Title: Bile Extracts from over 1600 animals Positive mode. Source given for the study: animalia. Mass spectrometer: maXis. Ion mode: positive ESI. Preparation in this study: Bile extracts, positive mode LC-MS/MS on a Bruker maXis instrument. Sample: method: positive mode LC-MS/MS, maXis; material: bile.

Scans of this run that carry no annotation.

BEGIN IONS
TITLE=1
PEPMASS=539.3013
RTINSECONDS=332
95.0869 33
97.1016 32
104.1114 38
124.9939 42
140.0683 42
173.1346 45
175.1520 49
184.0728 529
187.1475 45
203.0623 36
217.1579 35
282.0547 36
287.0921 31
306.9129 34
322.2663 31
351.3273 32
356.1883 42
423.3215 48
441.3323 999
442.2701 61
442.3378 280
442.4132 35
443.3430 34
444.3056 39
459.3436 132
460.3549 54
467.0249 32
536.8760 32
END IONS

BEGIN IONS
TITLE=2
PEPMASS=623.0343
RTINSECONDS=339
125.9926 51
204.9679 41
247.9319 46
269.9358 53
287.9495 39
289.9432 70
291.9362 55
311.9400 38
329.9649 44
331.9532 123
351.9592 109
353.9552 61
373.9650 62
393.9690 276
395.9662 60
413.9784 158
415.9749 157
455.9862 207
457.9857 87
475.9922 246
477.9933 443
478.9861 80
539.8989 72
540.0051 999
541.0085 129
558.0176 346
559.0269 40
623.0316 874
END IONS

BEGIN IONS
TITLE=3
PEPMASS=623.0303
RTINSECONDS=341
287.9459 61
289.9454 71
291.9413 50
292.9171 49
309.9496 45
331.9527 135
333.9488 57
349.9665 47
351.9622 104
352.9533 46
353.9530 52
373.9620 53
391.9732 50
393.9679 255
394.9705 48
413.9748 151
415.9727 127
416.9617 47
455.9891 249
457.9847 78
475.9967 239
477.9886 408
478.9933 60
540.0067 999
541.0065 127
558.0147 356
559.0176 46
623.0334 886
END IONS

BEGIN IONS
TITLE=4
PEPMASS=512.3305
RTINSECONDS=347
172.0509 121
184.0711 220
260.9911 124
337.2682 132
363.3095 114
411.3140 248
429.2992 206
429.3357 300
494.2982 198
494.3290 181
495.3034 142
496.3215 168
496.3596 148
504.7474 116
512.3373 999
END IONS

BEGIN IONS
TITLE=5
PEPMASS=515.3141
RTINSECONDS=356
104.1070 326
146.9809 164
313.2716 149
415.2201 38
459.2458 999
460.2534 70
478.3214 38
END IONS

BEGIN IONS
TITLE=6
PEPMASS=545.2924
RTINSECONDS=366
104.1075 45
142.9380 999
144.9375 49
146.9830 52
160.9538 45
339.2926 47
485.2659 122
486.2430 32
545.2884 307
END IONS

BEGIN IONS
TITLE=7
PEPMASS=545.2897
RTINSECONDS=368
142.9386 999
339.2934 31
485.2517 65
486.2627 54
545.2863 829
END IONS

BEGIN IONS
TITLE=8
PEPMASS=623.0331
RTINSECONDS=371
204.9744 57
248.9824 40
269.9346 46
287.9483 62
289.9475 54
290.9297 53
291.9320 55
329.9548 54
331.9526 129
333.9510 41
349.9637 45
351.9578 58
353.9555 41
373.9650 54
393.9698 230
395.9737 40
413.9767 154
415.9740 137
455.9853 191
457.9790 54
475.9889 187
477.9874 380
478.9849 40
540.0068 999
541.0100 136
558.0167 311
559.0178 44
623.0330 848
END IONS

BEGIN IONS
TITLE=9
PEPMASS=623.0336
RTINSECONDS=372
125.9914 46
246.9262 36
269.9357 45
287.9484 34
289.9436 79
290.9323 46
292.9277 32
329.9638 46
331.9554 121
333.9501 36
351.9601 94
371.9634 38
373.9708 42
391.9735 49
393.9685 210
395.9648 46
413.9742 119
415.9727 169
455.9880 242
457.9809 56
475.9937 218
477.9891 400
478.9919 79
540.0046 999
541.0002 103
558.0143 313
559.0248 58
623.0299 928
END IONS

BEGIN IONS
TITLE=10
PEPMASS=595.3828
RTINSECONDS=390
122.0322 10
134.9570 10
149.0169 9
184.0706 13
262.1032 9
271.1584 14
303.1342 9
323.2758 9
396.9813 10
465.2393 10
551.2486 10
592.5048 12
593.5197 10
595.3818 999
END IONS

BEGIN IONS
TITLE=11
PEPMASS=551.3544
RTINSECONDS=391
98.9873 12
104.1080 12
127.0342 19
133.0865 8
149.0215 12
171.0640 20
184.0726 160
199.0904 10
215.0892 32
218.0684 10
287.1433 9
303.1081 9
425.2297 8
455.2452 9
462.2587 8
463.2473 14
465.2174 9
466.2523 10
479.1584 10
490.2520 9
495.2473 9
551.3543 999
END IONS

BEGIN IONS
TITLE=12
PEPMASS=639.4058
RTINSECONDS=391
97.0942 20
122.0232 24
141.0159 51
157.1063 21
165.0895 50
166.0949 29
177.0856 28
184.0724 35
199.0907 20
203.1000 29
204.1059 20
205.1244 31
217.1235 23
287.1340 30
391.2118 21
445.3688 29
451.2389 29
460.1730 20
542.0011 24
553.2966 25
634.5904 22
639.4081 999
END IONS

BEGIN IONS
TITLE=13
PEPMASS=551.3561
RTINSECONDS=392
104.1078 90
124.9974 25
151.0975 15
171.0575 34
184.0407 33
184.0744 390
185.0788 27
211.0413 15
258.0857 22
258.1115 16
259.1106 16
271.1530 25
277.0934 14
287.1463 31
319.1247 15
334.0380 16
341.3051 17
401.1633 14
532.3657 24
551.3533 999
END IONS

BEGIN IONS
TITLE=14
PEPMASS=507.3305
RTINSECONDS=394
104.1074 802
105.1109 36
124.9990 156
143.0135 31
181.0204 50
184.0726 999
238.1230 35
507.3283 376
END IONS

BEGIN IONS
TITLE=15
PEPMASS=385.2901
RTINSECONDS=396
95.0745 97
96.0821 55
108.0830 85
109.0960 55
113.0994 65
119.0824 63
133.0663 51
133.1059 97
147.1125 68
157.1029 65
159.1181 125
161.1326 112
173.1173 144
175.1476 51
189.1643 68
191.1879 69
199.1337 90
201.1641 53
213.1623 133
214.1522 83
215.1887 73
227.1747 81
241.1836 51
268.9199 51
271.2014 53
367.3358 60
369.2865 71
385.2924 999
END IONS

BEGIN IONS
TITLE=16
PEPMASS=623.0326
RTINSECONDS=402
125.9917 52
247.9264 43
265.0086 52
269.9396 48
283.0167 82
287.9494 64
289.9440 80
290.9221 59
291.9405 46
311.9545 44
331.9550 155
333.9589 43
341.3100 58
351.9529 66
393.9704 250
413.9755 116
415.9742 137
443.2513 65
455.9859 208
457.9812 96
475.9877 180
477.9880 321
478.9951 50
540.0068 999
541.0105 102
558.0138 280
559.0291 52
623.0344 926
END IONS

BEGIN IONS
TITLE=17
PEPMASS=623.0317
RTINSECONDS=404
168.0028 49
265.0106 60
283.0150 130
287.9461 79
289.9404 72
290.9289 50
291.9356 48
329.9571 52
331.9530 111
332.9492 42
341.3018 110
351.9565 61
353.9539 75
373.9634 49
393.9705 244
395.9655 50
413.9753 160
415.9742 133
443.2520 94
455.9861 192
457.9861 64
475.9946 226
477.9873 337
478.9914 58
540.0066 999
540.9929 144
558.0127 352
623.0318 855
END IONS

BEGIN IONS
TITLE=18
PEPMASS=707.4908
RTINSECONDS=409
114.0863 26
184.0675 43
187.1108 29
216.9324 34
375.9421 27
425.2075 32
437.2079 28
643.9979 45
707.4929 999
END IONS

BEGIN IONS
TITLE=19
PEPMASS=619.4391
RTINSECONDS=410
165.0940 56
287.9472 95
289.9351 54
290.9292 76
291.9367 46
292.9198 40
311.9350 36
331.9495 89
333.9408 43
349.9507 39
351.9371 57
351.9640 91
352.9449 38
353.9593 90
393.9698 201
395.9690 41
413.9741 110
415.9714 107
416.9552 45
455.9274 36
455.9857 163
475.9931 171
477.9865 298
478.9734 75
540.0074 999
541.0124 53
558.0079 266
619.4381 743
END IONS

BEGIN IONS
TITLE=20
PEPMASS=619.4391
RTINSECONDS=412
167.9945 40
269.9319 43
289.9225 40
289.9496 90
290.0105 34
329.9637 60
331.9551 123
351.9590 58
353.9565 73
373.9665 45
391.9792 50
393.9679 198
395.9633 37
413.9689 132
415.9739 103
416.9434 33
455.9841 208
457.9832 92
475.9939 195
477.9901 434
478.9710 34
539.9294 63
540.0071 999
540.9713 38
541.0141 80
558.0179 334
559.0300 34
619.4368 447
END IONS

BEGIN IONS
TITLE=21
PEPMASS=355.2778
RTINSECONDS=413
96.9972 34
119.0485 70
125.0952 34
135.1171 32
355.2759 999
END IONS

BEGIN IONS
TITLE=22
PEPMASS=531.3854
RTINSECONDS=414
121.0671 48
238.1092 61
247.1436 39
292.0967 124
347.1940 99
531.3811 999
END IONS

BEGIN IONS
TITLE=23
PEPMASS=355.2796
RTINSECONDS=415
103.0526 59
119.0476 123
146.9600 79
147.0881 55
179.0073 54
179.9738 59
192.9913 58
225.0408 73
297.2496 54
303.1460 62
303.1871 93
304.1479 56
355.2789 999
END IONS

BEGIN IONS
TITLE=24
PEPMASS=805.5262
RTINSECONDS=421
135.0026 51
183.9179 36
184.0395 100
184.0728 620
185.0412 40
185.0770 161
186.0779 45
200.9415 57
304.9837 40
332.9572 35
347.1732 53
355.2797 36
377.2378 37
523.0717 35
523.2489 36
622.5535 36
626.5314 49
805.5363 999
END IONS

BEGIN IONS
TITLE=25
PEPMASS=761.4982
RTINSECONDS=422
140.0725 29
184.0725 557
185.0774 39
227.9581 24
341.1945 27
362.9234 24
583.3992 25
761.5004 999
END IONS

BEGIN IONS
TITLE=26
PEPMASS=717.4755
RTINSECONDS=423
98.9897 27
134.0184 23
135.0081 31
162.1102 23
184.0675 137
262.0163 23
286.8614 33
347.1922 26
400.1267 23
504.2378 22
714.3682 22
717.4762 999
END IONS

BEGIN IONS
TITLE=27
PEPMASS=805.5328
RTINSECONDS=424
184.0752 999
185.0386 57
185.0774 84
275.1671 47
299.1841 159
311.1984 59
312.1747 58
326.8870 46
329.1899 59
331.2100 80
510.7747 57
540.0795 48
805.5309 485
END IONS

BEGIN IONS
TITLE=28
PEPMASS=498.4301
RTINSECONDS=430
124.9990 41
130.0370 33
148.1144 30
173.1482 33
176.1283 37
176.1524 46
184.0751 289
210.1496 88
222.1445 106
236.1633 32
313.2942 30
373.2138 40
415.2102 30
452.4265 44
496.3930 53
498.4285 999
END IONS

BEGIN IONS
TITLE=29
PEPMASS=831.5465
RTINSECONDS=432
184.0744 158
189.1173 13
200.0211 12
207.1025 12
240.0968 13
334.2652 13
349.1984 22
359.0379 12
373.2218 31
409.0330 12
489.3407 13
504.0257 14
531.2224 11
652.6148 11
693.3713 13
696.4088 12
769.3503 12
831.5445 999
END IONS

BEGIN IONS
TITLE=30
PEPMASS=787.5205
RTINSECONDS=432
184.0280 34
184.0728 490
185.0735 20
349.1988 16
787.5203 999
END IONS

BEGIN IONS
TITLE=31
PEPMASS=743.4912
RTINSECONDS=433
142.0199 5
159.0735 5
184.0725 12
185.9803 5
200.9513 6
307.2566 7
325.1918 7
349.1736 11
349.2046 15
350.2111 8
373.1965 6
422.2404 6
437.2083 5
438.1754 8
439.2732 6
486.2796 6
658.9689 6
743.4897 999
END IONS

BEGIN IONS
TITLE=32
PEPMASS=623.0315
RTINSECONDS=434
287.9510 59
289.9430 87
291.9407 58
309.9550 45
331.9561 108
333.9479 53
343.1924 128
349.9597 42
351.9611 82
352.9471 49
353.9543 72
361.1958 61
373.9648 58
391.9762 76
393.9713 275
395.9600 61
413.9751 186
415.9651 165
455.9898 161
457.9669 47
475.9903 193
477.9878 448
478.9839 68
540.0054 999
541.0093 109
558.0181 370
559.0225 56
623.0329 977
END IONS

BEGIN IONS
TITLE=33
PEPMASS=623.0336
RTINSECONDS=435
125.9919 42
247.9290 40
267.9391 49
269.9403 67
287.9449 49
289.9428 74
291.9391 42
311.9513 58
325.2103 66
329.9489 54
331.9481 124
333.9446 41
343.1881 38
351.9532 106
352.9520 38
353.9513 59
393.9655 241
413.9731 153
415.9695 155
455.9846 200
457.9863 65
475.9903 235
477.9873 450
478.9762 63
540.0063 999
541.0109 95
558.0156 391
623.0323 925
END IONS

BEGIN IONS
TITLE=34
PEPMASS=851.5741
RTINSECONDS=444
184.0770 23
200.9495 13
207.0475 12
226.9464 20
284.2690 11
310.9313 21
325.1658 13
401.2635 12
530.0549 12
553.2283 18
608.8557 11
794.5896 11
851.5712 999
END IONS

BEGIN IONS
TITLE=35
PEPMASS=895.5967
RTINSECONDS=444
130.0536 57
133.0858 48
184.0767 69
216.9218 41
226.9527 57
270.9799 40
310.9352 50
895.6019 999
END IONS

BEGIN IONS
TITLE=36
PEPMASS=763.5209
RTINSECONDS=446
184.0732 96
185.0792 11
283.2664 10
507.2771 5
585.4210 19
586.4160 15
761.4422 26
763.5195 999
END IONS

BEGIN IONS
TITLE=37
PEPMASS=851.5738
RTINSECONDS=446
158.9653 32
184.0715 39
243.9798 31
270.9688 34
283.2751 36
318.9944 31
375.1878 31
495.0914 33
588.7839 38
783.4351 33
851.5690 999
END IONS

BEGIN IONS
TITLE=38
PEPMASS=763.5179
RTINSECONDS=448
125.0001 6
172.0371 9
184.0744 169
185.0767 18
199.0267 8
244.1093 7
273.0610 6
301.2067 9
329.0652 6
352.9108 9
354.8721 6
444.8690 6
485.1388 6
507.2349 7
585.3981 39
586.3691 9
586.4188 8
761.4450 68
763.5211 999
END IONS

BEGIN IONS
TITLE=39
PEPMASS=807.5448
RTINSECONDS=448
104.1094 32
107.0844 33
146.9831 41
184.0744 272
185.0777 44
255.1006 24
331.0921 24
331.2073 34
369.3535 31
551.2744 26
604.5357 35
605.5844 30
626.5754 44
627.5972 30
663.2595 26
749.5035 31
750.5242 31
751.5306 27
751.5696 46
807.5479 999
END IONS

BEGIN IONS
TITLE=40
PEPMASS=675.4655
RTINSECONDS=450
117.0664 14
153.0599 17
159.0973 15
166.0486 16
184.0709 18
217.1139 15
257.1911 15
301.1928 22
308.9655 14
325.2147 20
397.2021 20
419.2009 20
423.2640 14
437.2843 14
465.2943 18
654.5085 16
673.4622 26
675.4662 999
END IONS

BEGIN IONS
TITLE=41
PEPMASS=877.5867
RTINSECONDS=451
198.8508 5
309.2747 17
813.4631 5
874.5261 6
875.1787 6
877.5864 999
END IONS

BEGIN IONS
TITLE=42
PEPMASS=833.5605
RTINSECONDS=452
146.9799 7
184.0755 30
301.2134 12
302.2116 5
652.6024 7
776.5827 6
833.5595 999
END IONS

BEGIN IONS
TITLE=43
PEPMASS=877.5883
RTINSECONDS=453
175.0368 27
184.0693 24
267.1346 20
465.2919 18
745.5453 16
877.5862 999
END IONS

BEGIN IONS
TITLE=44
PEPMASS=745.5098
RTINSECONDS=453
184.0718 9
745.5074 999
END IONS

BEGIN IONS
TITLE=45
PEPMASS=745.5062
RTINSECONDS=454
184.0750 7
745.5071 999
END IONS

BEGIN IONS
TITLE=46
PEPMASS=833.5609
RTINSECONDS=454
183.9699 10
184.0121 11
184.0760 142
236.1515 10
253.1945 10
309.2499 13
309.2765 22
327.2211 23
339.2239 22
451.2146 10
504.3630 14
603.2426 10
652.5471 18
652.6029 25
653.5798 13
653.6179 17
657.4600 10
776.5685 19
777.5927 11
830.5483 15
833.5633 999
END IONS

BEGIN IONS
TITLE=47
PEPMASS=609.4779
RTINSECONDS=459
327.2245 999
328.2226 205
607.3586 62
END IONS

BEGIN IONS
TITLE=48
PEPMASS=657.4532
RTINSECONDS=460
127.1199 42
161.1011 37
181.1092 38
184.0774 34
187.1506 39
302.1225 33
327.1938 38
327.2267 70
350.2460 34
355.1871 35
358.2844 33
359.2081 47
374.1575 36
377.1746 36
377.2444 38
462.3112 36
605.5851 34
655.4347 61
657.4573 999
END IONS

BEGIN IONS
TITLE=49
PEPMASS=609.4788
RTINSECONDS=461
116.9913 58
133.9957 58
135.0013 58
155.1133 55
200.9539 295
238.9863 66
327.2255 999
328.2324 196
329.2143 58
368.2607 58
394.2399 55
607.3503 241
END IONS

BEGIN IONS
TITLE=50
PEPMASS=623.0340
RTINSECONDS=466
188.0102 42
204.9709 40
248.9153 54
269.9330 43
287.9497 51
289.9364 51
291.9408 40
329.9559 48
330.9400 39
331.9485 100
334.9362 40
351.9628 128
352.9366 64
393.9733 181
395.9775 50
411.9792 46
413.9771 153
415.9745 176
455.9437 46
455.9890 149
457.9926 66
475.9905 269
477.9892 354
539.8878 45
540.0058 999
541.0016 113
558.0159 351
623.0329 939
END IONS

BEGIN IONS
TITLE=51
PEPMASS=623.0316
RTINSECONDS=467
204.9687 43
269.9392 47
287.9460 55
289.9403 68
290.9283 74
292.9221 78
309.9461 52
329.9504 60
331.9544 182
332.9380 52
333.9468 53
351.9471 71
353.9572 64
393.9702 234
395.9496 46
413.9753 187
415.9709 148
455.9874 225
457.9763 80
475.9949 286
477.9887 497
478.9798 46
494.0073 42
540.0074 999
540.9988 125
558.0190 390
602.0422 51
623.0316 990
END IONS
